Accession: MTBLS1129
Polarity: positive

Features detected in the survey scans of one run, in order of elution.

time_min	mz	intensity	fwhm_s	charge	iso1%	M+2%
1.91	339.067	4.0e3	3	-	-	-
1.91	466.566	3.3e3	2	-	-	-
1.92	550.116	1.1e4	2	1	19	-
1.92	491.582	9.6e3	2	2	33	-
1.92	592.612	4.3e3	3	-	-	-
1.92	588.062	3.5e3	2	-	-	-
1.92	281.113	3.1e3	1	-	-	-
1.92	439.596	9.5e3	2	-	-	-
1.92	458.571	5.7e3	2	-	-	-
1.92	510.561	5.0e3	3	2	34	-
1.92	294.537	4.5e3	4	-	-	-
1.92	611.586	3.9e3	3	-	-	-
1.92	447.059	3.6e3	3	-	-	-
1.93	306.050	1.7e4	2	-	-	-
1.93	462.101	1.1e4	2	1	15	-
1.93	314.046	6.0e3	2	2	26	-
1.93	315.055	4.9e3	2	2	26	-
1.93	476.037	4.8e3	2	-	-	-
1.93	287.076	3.9e3	2	-	-	-
1.93	611.101	3.7e3	1	-	-	-
1.93	438.089	3.4e3	2	-	-	-
1.93	499.587	3.2e3	3	-	-	-
1.93	306.552	2.9e3	2	-	-	-
1.93	298.115	8.7e3	1	-	-	-
1.93	593.101	4.2e3	3	-	-	-
1.93	479.286	4.2e3	2	2	60	-
1.93	490.279	3.8e3	2	2	44	-
1.93	438.602	2.8e3	2	3	91	-
1.94	357.249	1.3e4	3	1	18	8
1.94	440.088	1.2e4	2	2	33	-
1.94	244.165	1.1e4	2	-	-	-
1.94	459.062	6.6e3	2	-	-	-
1.94	600.605	5.4e3	3	2	42	-
1.94	438.742	4.4e3	2	-	-	-
1.94	179.128	4.2e3	2	2	27	-
1.94	619.576	3.2e3	3	-	-	-
1.94	478.038	2.9e3	2	-	-	-
1.94	670.091	2.7e3	4	-	-	-
1.94	472.282	9.0e3	2	2	44	-
1.94	483.272	7.2e3	2	2	50	-
